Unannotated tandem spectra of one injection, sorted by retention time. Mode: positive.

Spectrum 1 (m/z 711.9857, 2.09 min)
176.0327:9,
204.0620:11,
249.0900:15,
321.1090:100,
322.1107:16,
398.8421:7,
448.0093:16,
500.8781:41,
501.8867:10,
525.0559:10,
530.8987:8,
548.0646:7,
560.9047:23,
591.9416:18,
602.9172:23,
603.9204:12,
621.9597:9,
622.9496:7,
651.9492:6,
676.9760:7,
693.9771:71,
694.9855:10

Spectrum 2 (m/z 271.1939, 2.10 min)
86.0950:4,
98.0567:4,
116.0679:3,
138.1291:7,
141.1031:6,
165.1391:4,
166.1212:14,
183.1480:34,
184.1528:6,
185.1023:3,
211.1437:100,
212.1450:11,
253.1628:12,
254.1649:5,
271.1947:47

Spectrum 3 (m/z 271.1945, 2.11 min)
86.0951:3,
115.0856:3,
138.1273:4,
141.0992:3,
166.1236:10,
183.1487:39,
184.1517:3,
211.1434:100,
212.1460:17,
271.1961:31

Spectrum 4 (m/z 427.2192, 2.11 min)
136.0707:4,
163.0856:10,
164.0799:5,
181.0962:8,
183.1079:4,
188.0741:4,
190.0927:8,
208.1058:14,
209.1068:4,
224.1033:4,
229.1123:6,
246.1224:11,
264.1343:7,
266.1131:10,
282.1441:5,
292.1293:16,
310.1404:38,
311.1370:5,
326.1759:4,
383.1877:5,
409.2187:4,
427.2185:100

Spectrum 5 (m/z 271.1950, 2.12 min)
98.0591:5,
138.1272:5,
141.1018:7,
166.1225:7,
183.1487:31,
184.1510:5,
211.1429:100,
212.1461:14,
213.1499:4,
225.1691:4,
253.1640:9,
271.1956:27

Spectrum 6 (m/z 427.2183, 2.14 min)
137.0697:4,
141.1003:2,
153.0971:5,
187.1050:3,
187.1792:8,
190.1041:3,
208.1105:10,
220.1053:4,
229.1123:3,
238.1178:5,
246.1240:10,
250.1165:4,
264.1354:4,
266.1118:10,
274.1157:4,
292.1289:3,
310.1378:34,
311.1440:6,
353.1842:9,
354.1893:3,
393.1510:3,
427.2176:100

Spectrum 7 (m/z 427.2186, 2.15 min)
136.0740:4,
137.0708:4,
162.1027:5,
170.1510:5,
180.1069:4,
181.0894:3,
187.1779:36,
188.1798:4,
206.0938:6,
208.1068:6,
218.1251:5,
229.1146:4,
246.1219:7,
248.1037:4,
264.1345:5,
266.1151:5,
292.1305:7,
310.1393:37,
311.1456:6,
353.1842:4,
425.1948:4,
427.2161:100

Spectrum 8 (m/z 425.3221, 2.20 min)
86.0953:3,
170.1532:9,
187.1797:100,
188.1844:13,
190.0625:4,
423.1959:12

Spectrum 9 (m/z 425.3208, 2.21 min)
116.0718:3,
170.1547:10,
187.1794:100,
188.1834:11,
212.0222:4,
214.0755:4,
217.0698:5,
224.0971:3,
423.1007:3,
423.1965:15

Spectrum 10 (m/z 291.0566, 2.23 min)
88.0368:8,
120.0831:5,
123.9944:8,
128.0248:3,
129.9772:8,
132.0989:4,
139.0101:4,
139.9492:8,
144.0608:10,
144.9906:9,
145.0667:5,
156.9769:4,
171.9989:100,
173.0011:5,
261.0479:3,
272.1032:6,
273.0519:7,
275.0975:4,
289.1376:5,
289.1615:4,
291.0536:17

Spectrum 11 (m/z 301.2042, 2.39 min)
89.0590:28,
133.0850:26,
177.1104:13,
187.1061:9,
195.1222:3,
239.1509:3,
283.1743:100,
284.1780:13,
285.1766:3

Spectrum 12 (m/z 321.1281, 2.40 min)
175.0869:4,
245.0889:7,
261.1292:11,
319.0847:3,
319.1354:100

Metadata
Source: Homo sapiens
MS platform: maXis
Study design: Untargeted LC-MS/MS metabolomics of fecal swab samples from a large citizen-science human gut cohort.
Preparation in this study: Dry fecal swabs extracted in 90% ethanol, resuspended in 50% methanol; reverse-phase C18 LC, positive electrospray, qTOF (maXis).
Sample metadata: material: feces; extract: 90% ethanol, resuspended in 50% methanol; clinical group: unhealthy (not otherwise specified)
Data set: AmericanGut3K dataset
